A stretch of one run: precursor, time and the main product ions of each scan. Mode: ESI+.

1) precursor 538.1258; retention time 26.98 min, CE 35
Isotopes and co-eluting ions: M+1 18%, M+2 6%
STRONG, >40%: 335.043, 336.154, 410.229, 411.052
MEDIUM, 10-40%: 308.188, 334.041, 409.246, 522.171
WEAK, <10%: 231.063, 521.097

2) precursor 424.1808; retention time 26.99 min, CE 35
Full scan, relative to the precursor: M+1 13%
STRONG, >40%: 263.180
MEDIUM, 10-40%: 213.079, 227.080, 309.981, 359.288, 406.190, 407.122
WEAK, <10%: 295.166, 380.181, 386.158

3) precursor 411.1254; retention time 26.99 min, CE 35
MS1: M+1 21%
STRONG, >40%: 393.133

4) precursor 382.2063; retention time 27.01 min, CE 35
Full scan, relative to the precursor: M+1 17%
STRONG, >40%: 166.849, 364.343
MEDIUM, 10-40%: 149.056, 214.197, 220.013, 292.972, 310.927, 329.111, 347.114
WEAK, <10%: 328.266

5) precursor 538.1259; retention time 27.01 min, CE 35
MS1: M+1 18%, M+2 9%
STRONG, >40%: 334.064, 335.084, 409.176, 410.098
MEDIUM, 10-40%: 307.164, 521.186
WEAK, <10%: 231.066, 306.041, 317.106, 520.192

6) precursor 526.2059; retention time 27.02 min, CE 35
STRONG, >40%: 350.218, 353.172, 397.179, 508.102
MEDIUM, 10-40%: 346.077, 349.297, 352.272, 364.239, 379.318, 408.434

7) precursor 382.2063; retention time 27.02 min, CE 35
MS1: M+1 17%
STRONG, >40%: 251.055, 365.069
MEDIUM, 10-40%: 150.140, 167.081, 168.024, 221.138, 294.048, 337.152, 347.708, 373.861

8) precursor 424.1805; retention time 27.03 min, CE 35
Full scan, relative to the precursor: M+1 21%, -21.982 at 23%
STRONG, >40%: 263.157
MEDIUM, 10-40%: 213.223, 227.110, 294.867, 388.386, 406.417, 407.320
WEAK, <10%: 310.227, 359.076, 380.168

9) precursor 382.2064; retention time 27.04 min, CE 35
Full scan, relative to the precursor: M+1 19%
STRONG, >40%: 166.964, 221.200, 251.192, 365.043
MEDIUM, 10-40%: 168.074, 294.213, 302.095, 329.976, 347.047, 347.903

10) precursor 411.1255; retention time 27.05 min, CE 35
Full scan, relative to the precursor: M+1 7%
STRONG, >40%: 393.122

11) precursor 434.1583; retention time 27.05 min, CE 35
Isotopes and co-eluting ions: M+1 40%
STRONG, >40%: 287.147, 308.168
WEAK, <10%: 179.039, 305.073, 359.216

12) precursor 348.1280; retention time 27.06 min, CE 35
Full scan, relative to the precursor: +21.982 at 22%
STRONG, >40%: 169.022
MEDIUM, 10-40%: 122.994, 151.008
WEAK, <10%: 180.068, 186.009, 215.030, 215.960, 330.048, 330.910

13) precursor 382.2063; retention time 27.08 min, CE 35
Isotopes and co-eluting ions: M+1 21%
STRONG, >40%: 251.034, 365.237
MEDIUM, 10-40%: 150.050, 166.975, 168.161, 203.990, 221.171, 294.019, 329.987, 347.262

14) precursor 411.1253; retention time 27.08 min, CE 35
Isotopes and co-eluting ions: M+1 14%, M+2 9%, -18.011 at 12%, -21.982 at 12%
STRONG, >40%: 393.135

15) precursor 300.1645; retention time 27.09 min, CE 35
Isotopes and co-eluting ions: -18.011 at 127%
STRONG, >40%: 120.898, 282.199, 286.121
MEDIUM, 10-40%: 137.959, 283.048
WEAK, <10%: 240.190, 246.071, 254.158, 291.046

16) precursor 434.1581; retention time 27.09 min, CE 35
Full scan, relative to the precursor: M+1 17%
STRONG, >40%: 287.238, 308.166
MEDIUM, 10-40%: 179.048
WEAK, <10%: 305.131, 359.216

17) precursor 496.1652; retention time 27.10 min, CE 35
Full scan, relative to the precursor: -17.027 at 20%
STRONG, >40%: 267.054, 302.866, 320.894, 338.832, 355.985
MEDIUM, 10-40%: 144.956, 162.888, 207.036, 249.088, 320.030

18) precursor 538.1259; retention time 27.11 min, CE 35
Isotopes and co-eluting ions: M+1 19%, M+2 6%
STRONG, >40%: 334.009, 409.072
MEDIUM, 10-40%: 306.000, 520.143
WEAK, <10%: 231.147, 317.165

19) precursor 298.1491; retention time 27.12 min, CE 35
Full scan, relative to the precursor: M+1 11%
STRONG, >40%: 118.892, 262.953
MEDIUM, 10-40%: 101.003, 136.095, 166.083, 179.980, 280.208, 280.976
WEAK, <10%: 252.243

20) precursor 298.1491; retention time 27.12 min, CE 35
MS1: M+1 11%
STRONG, >40%: 120.945, 286.069
MEDIUM, 10-40%: 138.023, 281.798
WEAK, <10%: 102.912, 246.076

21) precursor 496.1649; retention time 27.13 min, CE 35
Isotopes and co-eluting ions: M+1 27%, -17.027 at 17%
STRONG, >40%: 267.079, 302.959, 320.829
MEDIUM, 10-40%: 144.879, 163.001, 206.981, 284.087, 338.961, 356.043, 442.751

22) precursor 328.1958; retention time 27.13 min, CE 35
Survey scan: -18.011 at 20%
STRONG, >40%: 121.040
MEDIUM, 10-40%: 148.881, 292.906, 310.147, 310.889
WEAK, <10%: 102.975, 160.070, 166.045, 282.235, 309.370

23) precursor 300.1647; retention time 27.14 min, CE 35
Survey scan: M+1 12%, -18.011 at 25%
STRONG, >40%: 120.948, 282.900
MEDIUM, 10-40%: 137.969, 282.125, 286.002
WEAK, <10%: 102.927, 246.145

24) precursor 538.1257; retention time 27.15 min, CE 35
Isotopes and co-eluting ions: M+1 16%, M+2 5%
STRONG, >40%: 334.059, 409.094
MEDIUM, 10-40%: 306.130, 520.162
WEAK, <10%: 230.994, 317.166

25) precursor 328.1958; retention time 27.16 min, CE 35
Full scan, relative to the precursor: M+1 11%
STRONG, >40%: 121.007
MEDIUM, 10-40%: 149.022, 310.289
WEAK, <10%: 103.029, 166.116, 282.276, 292.291, 292.956, 311.052

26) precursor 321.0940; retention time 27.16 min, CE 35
STRONG, >40%: 303.225
MEDIUM, 10-40%: 158.044, 159.136, 162.872, 200.079, 255.076, 274.028, 275.113, 285.038, 302.205

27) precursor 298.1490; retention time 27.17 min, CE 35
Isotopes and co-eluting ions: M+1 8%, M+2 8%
STRONG, >40%: 118.858, 166.075, 262.921, 280.897
MEDIUM, 10-40%: 100.955, 135.946, 180.037, 280.126
WEAK, <10%: 251.940, 289.242

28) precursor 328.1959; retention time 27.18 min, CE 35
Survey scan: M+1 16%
STRONG, >40%: 121.009
MEDIUM, 10-40%: 102.982, 148.986, 310.287
WEAK, <10%: 282.301, 283.035, 292.744, 309.281, 311.098

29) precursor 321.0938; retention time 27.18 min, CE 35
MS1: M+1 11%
STRONG, >40%: 275.094, 302.131, 303.042
MEDIUM, 10-40%: 148.989, 159.070, 162.911, 200.134, 236.186, 260.986, 312.131

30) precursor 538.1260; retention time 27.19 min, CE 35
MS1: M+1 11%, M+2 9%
STRONG, >40%: 334.129, 409.041
MEDIUM, 10-40%: 306.020, 520.135
WEAK, <10%: 231.108, 317.113

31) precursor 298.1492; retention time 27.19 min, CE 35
STRONG, >40%: 118.862, 165.955, 263.026, 280.089
MEDIUM, 10-40%: 100.960, 136.001, 180.068, 280.826, 289.093
WEAK, <10%: 238.161

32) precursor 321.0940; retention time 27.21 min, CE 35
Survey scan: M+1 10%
STRONG, >40%: 159.137, 236.069, 275.051, 302.105, 303.083
MEDIUM, 10-40%: 157.988, 192.058, 200.097, 274.173, 284.977

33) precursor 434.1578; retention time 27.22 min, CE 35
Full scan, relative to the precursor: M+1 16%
STRONG, >40%: 179.022, 308.082
MEDIUM, 10-40%: 161.947, 287.158, 305.120
WEAK, <10%: 359.217, 416.148

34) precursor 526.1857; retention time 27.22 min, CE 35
STRONG, >40%: 352.246, 353.139, 379.041, 508.135
MEDIUM, 10-40%: 300.315, 335.215, 350.028, 391.921, 397.067, 483.405

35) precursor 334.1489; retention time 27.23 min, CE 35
STRONG, >40%: 172.094, 280.929
MEDIUM, 10-40%: 137.014, 316.085
WEAK, <10%: 153.920, 288.108, 290.206, 298.925, 317.048, 324.905

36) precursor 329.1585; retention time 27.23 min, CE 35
STRONG, >40%: 121.031, 122.046, 253.018, 271.058, 311.178
MEDIUM, 10-40%: 175.033, 177.038, 214.999, 250.914, 312.183

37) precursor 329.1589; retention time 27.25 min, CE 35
STRONG, >40%: 121.023, 122.001, 252.922, 311.185
MEDIUM, 10-40%: 166.947, 215.022, 250.992, 271.224, 288.038, 312.132

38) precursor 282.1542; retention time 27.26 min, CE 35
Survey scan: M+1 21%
STRONG, >40%: 247.311, 248.257, 266.214, 270.137
MEDIUM, 10-40%: 94.980, 108.916, 123.162, 135.102, 249.040, 267.103

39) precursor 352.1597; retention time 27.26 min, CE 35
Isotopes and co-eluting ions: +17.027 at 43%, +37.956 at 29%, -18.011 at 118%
STRONG, >40%: 190.074
MEDIUM, 10-40%: 334.123
WEAK, <10%: 144.013, 188.140, 306.146, 316.014, 342.681

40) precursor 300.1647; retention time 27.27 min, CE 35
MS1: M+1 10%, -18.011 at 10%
STRONG, >40%: 286.045
MEDIUM, 10-40%: 120.936, 283.057, 283.846, 287.125
WEAK, <10%: 121.935, 255.026

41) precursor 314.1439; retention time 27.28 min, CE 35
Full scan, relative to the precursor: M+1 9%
STRONG, >40%: 134.917, 296.735
MEDIUM, 10-40%: 295.994
WEAK, <10%: 120.925

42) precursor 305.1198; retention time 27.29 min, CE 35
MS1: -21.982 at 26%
STRONG, >40%: 143.054
MEDIUM, 10-40%: 185.082, 269.078, 287.178
WEAK, <10%: 203.079, 259.168, 288.029

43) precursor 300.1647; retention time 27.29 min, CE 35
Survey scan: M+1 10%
STRONG, >40%: 286.065
MEDIUM, 10-40%: 120.965, 121.887, 283.056
WEAK, <10%: 139.067, 254.952, 283.936, 287.122, 291.920

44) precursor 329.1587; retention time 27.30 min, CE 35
STRONG, >40%: 120.913, 122.047, 252.929, 311.158
MEDIUM, 10-40%: 215.063, 250.953, 270.909, 282.878, 312.197
WEAK, <10%: 167.183

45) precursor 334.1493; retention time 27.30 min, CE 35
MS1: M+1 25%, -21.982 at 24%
STRONG, >40%: 171.954, 280.940
MEDIUM, 10-40%: 136.943, 316.098
WEAK, <10%: 153.953, 201.051, 276.034, 280.151, 298.139, 298.882

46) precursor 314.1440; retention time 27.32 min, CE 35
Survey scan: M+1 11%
STRONG, >40%: 134.972, 296.819
MEDIUM, 10-40%: 121.027, 295.906

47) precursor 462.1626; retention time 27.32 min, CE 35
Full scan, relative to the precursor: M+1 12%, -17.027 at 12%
STRONG, >40%: 166.024, 192.961, 312.841, 426.510
MEDIUM, 10-40%: 151.065, 207.103, 416.218, 425.753, 444.134, 444.735

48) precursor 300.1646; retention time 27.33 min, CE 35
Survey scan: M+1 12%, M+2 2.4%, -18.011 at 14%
STRONG, >40%: 286.121
MEDIUM, 10-40%: 283.197
WEAK, <10%: 120.943, 122.001, 287.140

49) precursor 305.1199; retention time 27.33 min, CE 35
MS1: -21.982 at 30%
STRONG, >40%: 143.034
MEDIUM, 10-40%: 185.001, 287.171
WEAK, <10%: 203.058, 215.114, 259.091, 286.244

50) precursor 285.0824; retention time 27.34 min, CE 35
STRONG, >40%: 152.907

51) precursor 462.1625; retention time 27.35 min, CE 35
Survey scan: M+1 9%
STRONG, >40%: 151.105, 312.912, 426.166, 426.800, 444.269
MEDIUM, 10-40%: 166.061, 193.047, 206.968, 250.846, 445.059

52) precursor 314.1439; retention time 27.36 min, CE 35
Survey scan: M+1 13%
STRONG, >40%: 134.895, 296.710
MEDIUM, 10-40%: 121.005, 295.886
WEAK, <10%: 103.081

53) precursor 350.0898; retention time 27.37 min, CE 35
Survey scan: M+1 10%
STRONG, >40%: 187.995
MEDIUM, 10-40%: 169.977

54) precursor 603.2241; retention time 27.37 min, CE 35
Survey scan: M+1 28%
STRONG, >40%: 422.951, 548.859, 567.438, 585.386
MEDIUM, 10-40%: 402.057, 441.380, 483.185, 525.277, 583.002, 586.490

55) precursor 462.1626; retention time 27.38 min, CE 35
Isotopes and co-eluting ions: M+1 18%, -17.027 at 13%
STRONG, >40%: 426.746
MEDIUM, 10-40%: 151.034, 192.985, 206.982, 250.929, 312.907, 416.257, 425.926, 444.087, 444.763

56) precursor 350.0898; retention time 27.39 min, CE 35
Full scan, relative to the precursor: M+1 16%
STRONG, >40%: 187.961
MEDIUM, 10-40%: 170.022

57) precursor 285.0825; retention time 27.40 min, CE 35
STRONG, >40%: 152.955

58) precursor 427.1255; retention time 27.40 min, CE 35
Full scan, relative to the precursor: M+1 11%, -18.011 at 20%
STRONG, >40%: 213.072, 214.161, 409.028
MEDIUM, 10-40%: 215.162, 247.007, 264.917, 292.284, 294.099, 311.163, 312.252

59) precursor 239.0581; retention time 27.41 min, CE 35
STRONG, >40%: 221.086
WEAK, <10%: 100.938, 132.949

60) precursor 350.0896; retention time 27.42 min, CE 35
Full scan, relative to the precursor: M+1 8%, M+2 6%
STRONG, >40%: 187.976
MEDIUM, 10-40%: 169.941

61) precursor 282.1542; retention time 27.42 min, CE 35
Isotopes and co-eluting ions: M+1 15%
STRONG, >40%: 84.887, 264.186
MEDIUM, 10-40%: 151.980, 199.834, 229.163, 236.156, 238.206, 240.193, 254.194, 265.151

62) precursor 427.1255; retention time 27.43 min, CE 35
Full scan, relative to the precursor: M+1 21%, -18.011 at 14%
STRONG, >40%: 213.057, 214.107, 265.204, 408.186
MEDIUM, 10-40%: 215.246, 297.344, 311.242, 312.209, 381.266, 409.049

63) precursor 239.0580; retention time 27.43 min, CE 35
STRONG, >40%: 221.012
WEAK, <10%: 101.021, 132.966

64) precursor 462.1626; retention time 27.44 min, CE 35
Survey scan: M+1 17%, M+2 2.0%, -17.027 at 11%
STRONG, >40%: 427.424, 445.314
MEDIUM, 10-40%: 192.833, 194.183, 207.040, 301.168, 334.139, 360.038, 404.050, 426.424

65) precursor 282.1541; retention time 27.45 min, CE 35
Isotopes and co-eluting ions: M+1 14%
STRONG, >40%: 236.076, 264.113
MEDIUM, 10-40%: 85.056, 120.028, 130.029, 192.175, 200.091, 225.032, 266.196, 271.028

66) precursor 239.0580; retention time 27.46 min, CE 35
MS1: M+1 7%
STRONG, >40%: 221.102
WEAK, <10%: 100.999, 133.011

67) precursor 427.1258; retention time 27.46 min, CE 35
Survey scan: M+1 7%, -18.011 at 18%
STRONG, >40%: 213.111, 214.094, 409.145
MEDIUM, 10-40%: 215.044, 311.335, 312.365, 380.699, 391.277, 409.963, 418.228

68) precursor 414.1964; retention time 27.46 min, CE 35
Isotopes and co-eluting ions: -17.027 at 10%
STRONG, >40%: 199.008, 396.346
MEDIUM, 10-40%: 132.008, 228.977, 252.056, 294.966, 361.020, 395.475, 396.972
WEAK, <10%: 324.167

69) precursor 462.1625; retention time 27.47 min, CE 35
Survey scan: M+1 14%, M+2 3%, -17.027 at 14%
STRONG, >40%: 287.068, 301.014, 348.142, 360.099, 417.210, 445.156
MEDIUM, 10-40%: 194.040, 284.268, 334.084, 409.204

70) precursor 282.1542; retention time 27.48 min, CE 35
STRONG, >40%: 264.096
MEDIUM, 10-40%: 199.898, 235.883, 266.132
WEAK, <10%: 119.967, 239.112, 240.977, 254.142, 265.280, 267.168

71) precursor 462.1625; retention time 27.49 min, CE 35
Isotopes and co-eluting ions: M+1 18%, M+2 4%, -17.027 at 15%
STRONG, >40%: 334.073, 427.720
MEDIUM, 10-40%: 193.958, 206.978, 287.301, 301.131, 409.968, 426.145, 427.078, 445.098

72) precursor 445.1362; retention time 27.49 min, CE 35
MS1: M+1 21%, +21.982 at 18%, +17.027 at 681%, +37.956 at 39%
STRONG, >40%: 283.252, 312.187, 426.846
MEDIUM, 10-40%: 213.171, 316.346, 324.815, 333.262, 403.354, 427.522, 436.917

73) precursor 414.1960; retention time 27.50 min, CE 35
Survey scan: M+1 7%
STRONG, >40%: 199.027, 396.394
MEDIUM, 10-40%: 121.084, 132.117, 153.076, 217.072, 228.910, 252.048, 264.906, 295.050

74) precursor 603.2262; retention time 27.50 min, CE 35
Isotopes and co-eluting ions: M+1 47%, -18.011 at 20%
STRONG, >40%: 424.978, 452.093, 584.811
MEDIUM, 10-40%: 173.128, 264.091, 321.001, 339.128, 340.370, 441.256, 497.033

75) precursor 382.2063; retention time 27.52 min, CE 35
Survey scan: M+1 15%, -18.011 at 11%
STRONG, >40%: 167.103, 253.146, 292.857, 364.142
MEDIUM, 10-40%: 149.064, 220.155, 236.117, 251.100, 310.908, 346.766

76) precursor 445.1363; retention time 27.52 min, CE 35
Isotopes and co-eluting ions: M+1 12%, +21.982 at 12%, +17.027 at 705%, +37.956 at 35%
STRONG, >40%: 312.267, 345.022, 401.047, 427.225, 432.916
MEDIUM, 10-40%: 232.999, 246.943, 282.258, 283.194, 428.365

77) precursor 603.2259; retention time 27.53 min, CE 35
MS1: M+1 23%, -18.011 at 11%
STRONG, >40%: 321.195, 441.186, 452.034, 491.966, 575.956, 585.130
MEDIUM, 10-40%: 337.325, 364.921, 470.966, 559.339

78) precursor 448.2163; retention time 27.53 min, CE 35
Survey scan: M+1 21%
STRONG, >40%: 166.093
WEAK, <10%: 286.299, 319.101, 430.163

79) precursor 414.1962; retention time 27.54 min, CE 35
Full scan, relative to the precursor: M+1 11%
STRONG, >40%: 132.105, 198.971, 396.295
MEDIUM, 10-40%: 121.127, 229.198, 246.959, 252.220, 293.146, 379.140, 397.133

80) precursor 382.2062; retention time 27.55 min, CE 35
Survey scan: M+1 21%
STRONG, >40%: 166.998, 236.094, 253.130, 293.040, 364.203
MEDIUM, 10-40%: 149.057, 220.138, 251.137, 311.119, 328.846

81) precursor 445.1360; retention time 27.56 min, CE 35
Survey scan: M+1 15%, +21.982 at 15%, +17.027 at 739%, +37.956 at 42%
STRONG, >40%: 282.145, 312.103, 427.181, 432.788
MEDIUM, 10-40%: 213.136, 283.204, 327.102, 344.989, 399.194, 407.885

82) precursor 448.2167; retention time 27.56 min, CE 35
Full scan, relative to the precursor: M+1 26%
STRONG, >40%: 166.081
WEAK, <10%: 263.267, 319.197, 430.260

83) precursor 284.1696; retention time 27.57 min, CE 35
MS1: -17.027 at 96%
STRONG, >40%: 266.203
MEDIUM, 10-40%: 94.974, 122.987, 135.042, 237.922, 240.214, 247.266, 248.252, 248.953, 270.137

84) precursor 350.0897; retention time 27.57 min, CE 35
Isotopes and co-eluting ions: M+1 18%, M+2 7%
STRONG, >40%: 187.985, 189.022
MEDIUM, 10-40%: 169.990, 171.072

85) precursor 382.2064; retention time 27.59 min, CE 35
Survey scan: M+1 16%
STRONG, >40%: 167.050, 235.997, 253.069, 292.975, 364.177
MEDIUM, 10-40%: 214.137, 220.157, 251.173, 363.238, 365.186

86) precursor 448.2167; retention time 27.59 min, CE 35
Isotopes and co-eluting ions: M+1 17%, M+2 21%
STRONG, >40%: 166.078
WEAK, <10%: 263.134, 286.273, 319.117, 430.240

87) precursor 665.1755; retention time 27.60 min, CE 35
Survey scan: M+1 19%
STRONG, >40%: 239.119, 323.311, 501.011, 598.774, 648.290
MEDIUM, 10-40%: 285.234, 327.271, 567.282, 628.155, 643.288

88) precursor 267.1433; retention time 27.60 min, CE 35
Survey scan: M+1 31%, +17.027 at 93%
STRONG, >40%: 221.093, 249.027
MEDIUM, 10-40%: 111.125, 191.223, 209.221, 238.926, 247.031, 250.850, 251.941, 257.739

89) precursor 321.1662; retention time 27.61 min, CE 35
STRONG, >40%: 236.096
WEAK, <10%: 303.072

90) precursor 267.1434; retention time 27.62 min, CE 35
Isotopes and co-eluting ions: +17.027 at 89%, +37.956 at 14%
STRONG, >40%: 220.955, 249.027, 250.882
MEDIUM, 10-40%: 167.178, 207.041, 222.087, 225.095, 238.935, 249.935, 258.206

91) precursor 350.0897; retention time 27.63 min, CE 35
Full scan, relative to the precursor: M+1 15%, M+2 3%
STRONG, >40%: 187.927, 188.953
MEDIUM, 10-40%: 169.970, 170.964

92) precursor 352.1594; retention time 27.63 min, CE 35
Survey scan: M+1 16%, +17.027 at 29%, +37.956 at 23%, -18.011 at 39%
STRONG, >40%: 189.987
MEDIUM, 10-40%: 172.113, 187.988, 189.108
WEAK, <10%: 169.975

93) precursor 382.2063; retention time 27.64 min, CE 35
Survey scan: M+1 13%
STRONG, >40%: 365.135
MEDIUM, 10-40%: 167.129, 221.073, 251.210, 253.063, 254.063, 293.922, 330.082, 337.416, 347.237

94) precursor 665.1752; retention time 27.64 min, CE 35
STRONG, >40%: 221.088, 239.202, 462.187, 483.331, 488.338, 503.434, 528.365, 532.278, 648.980
MEDIUM, 10-40%: 469.401

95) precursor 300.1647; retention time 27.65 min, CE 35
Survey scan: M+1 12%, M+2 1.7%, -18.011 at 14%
STRONG, >40%: 120.961, 282.740
WEAK, <10%: 103.055, 281.747, 286.051

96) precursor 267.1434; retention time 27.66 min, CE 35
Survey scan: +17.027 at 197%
STRONG, >40%: 249.190, 251.146
MEDIUM, 10-40%: 191.109, 221.185, 237.280, 250.271, 264.997
WEAK, <10%: 164.065, 179.143, 223.082

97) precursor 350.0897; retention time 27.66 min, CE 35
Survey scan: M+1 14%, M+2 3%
STRONG, >40%: 188.008, 189.024
MEDIUM, 10-40%: 170.104, 171.065
WEAK, <10%: 304.093

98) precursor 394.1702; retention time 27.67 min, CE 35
STRONG, >40%: 214.976
MEDIUM, 10-40%: 179.042, 232.069, 247.035, 376.161
WEAK, <10%: 147.095, 196.921, 319.312, 322.702, 350.285

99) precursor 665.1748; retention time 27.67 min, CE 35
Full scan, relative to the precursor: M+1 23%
STRONG, >40%: 239.027, 326.996, 484.550, 488.677, 499.203, 525.491, 536.271, 583.817, 621.652, 647.231

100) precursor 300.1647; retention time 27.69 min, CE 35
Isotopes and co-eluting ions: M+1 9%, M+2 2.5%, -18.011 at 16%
STRONG, >40%: 120.998
MEDIUM, 10-40%: 286.125
WEAK, <10%: 103.013

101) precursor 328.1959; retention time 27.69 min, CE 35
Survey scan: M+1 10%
STRONG, >40%: 121.088
WEAK, <10%: 102.915, 148.926, 310.260, 310.962

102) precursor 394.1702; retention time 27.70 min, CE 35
STRONG, >40%: 214.927
MEDIUM, 10-40%: 179.036, 197.016, 247.019, 376.131
WEAK, <10%: 232.119, 265.168, 340.886, 350.225, 376.988

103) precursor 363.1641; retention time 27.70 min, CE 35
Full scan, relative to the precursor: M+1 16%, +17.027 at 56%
STRONG, >40%: 345.135
MEDIUM, 10-40%: 180.950, 274.065, 297.213, 298.941, 315.012, 317.134, 327.160, 348.366, 354.673

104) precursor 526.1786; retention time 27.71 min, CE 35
STRONG, >40%: 337.106, 352.268, 353.247, 364.204, 482.266, 508.093
MEDIUM, 10-40%: 335.232, 393.279, 465.134, 498.792

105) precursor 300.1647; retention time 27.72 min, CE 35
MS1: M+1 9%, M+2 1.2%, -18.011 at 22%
STRONG, >40%: 121.037
WEAK, <10%: 103.024, 137.980, 281.704, 286.128

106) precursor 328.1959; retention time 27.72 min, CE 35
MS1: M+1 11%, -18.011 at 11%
STRONG, >40%: 120.929
WEAK, <10%: 102.955, 282.878, 310.254, 311.072

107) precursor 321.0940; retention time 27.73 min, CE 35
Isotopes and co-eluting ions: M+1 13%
STRONG, >40%: 236.076
MEDIUM, 10-40%: 303.125
WEAK, <10%: 147.098, 192.068, 261.980, 284.860, 302.342

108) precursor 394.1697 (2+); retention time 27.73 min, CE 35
STRONG, >40%: 215.026
MEDIUM, 10-40%: 179.029, 197.000, 232.235, 247.083, 376.094
WEAK, <10%: 146.972, 231.617, 322.989, 340.220

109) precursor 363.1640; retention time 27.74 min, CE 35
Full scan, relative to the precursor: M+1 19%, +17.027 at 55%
STRONG, >40%: 201.063, 345.185
MEDIUM, 10-40%: 254.142, 271.325, 279.969, 295.116, 299.270, 305.097, 327.296, 335.375

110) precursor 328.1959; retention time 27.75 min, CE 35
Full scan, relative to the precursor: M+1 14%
STRONG, >40%: 120.997
WEAK, <10%: 103.031, 282.785, 292.736, 310.196

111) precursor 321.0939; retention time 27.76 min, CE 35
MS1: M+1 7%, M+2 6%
STRONG, >40%: 236.154
MEDIUM, 10-40%: 303.014
WEAK, <10%: 147.024, 262.183, 302.269

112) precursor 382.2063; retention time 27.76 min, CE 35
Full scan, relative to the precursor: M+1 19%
STRONG, >40%: 251.121, 365.170
MEDIUM, 10-40%: 252.128, 253.134, 254.175, 291.138, 293.978, 295.139, 337.117
WEAK, <10%: 347.227

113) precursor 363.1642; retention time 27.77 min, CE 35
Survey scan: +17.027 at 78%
STRONG, >40%: 317.186, 345.072, 351.743, 354.298
MEDIUM, 10-40%: 207.228, 241.238, 246.240, 273.104, 315.363, 318.378

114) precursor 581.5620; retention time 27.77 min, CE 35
STRONG, >40%: 334.155
MEDIUM, 10-40%: 231.173, 305.071, 306.161, 317.057, 433.132, 446.078, 483.250, 545.340, 563.142

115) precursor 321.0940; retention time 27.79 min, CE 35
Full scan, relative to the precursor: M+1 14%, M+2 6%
STRONG, >40%: 236.164
MEDIUM, 10-40%: 302.054, 303.118
WEAK, <10%: 141.129, 146.994, 157.957, 163.009, 192.029, 261.107, 275.097

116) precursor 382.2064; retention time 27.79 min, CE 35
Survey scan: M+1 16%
STRONG, >40%: 251.206, 365.083
MEDIUM, 10-40%: 252.904, 254.021, 293.357, 294.242, 295.052, 329.956, 336.900, 347.309

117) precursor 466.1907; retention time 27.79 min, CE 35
STRONG, >40%: 291.210, 304.200, 305.118, 319.223, 337.028, 448.135
MEDIUM, 10-40%: 316.969, 324.238, 391.319, 422.163

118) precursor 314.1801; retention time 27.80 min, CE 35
STRONG, >40%: 121.049, 151.932, 296.277
MEDIUM, 10-40%: 297.193
WEAK, <10%: 103.031, 134.943, 268.024, 278.168, 286.330, 300.225

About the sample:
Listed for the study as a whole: Petroselinum crispum, blank sample
Acquired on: LTQ-FT (Thermo Fisher Scientific)
Sample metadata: organism: Petroselinum crispum; cultivar: Paramount; treatment: greenhouse grown; tissue: shoot
Project: LC-MS analysis of parsley
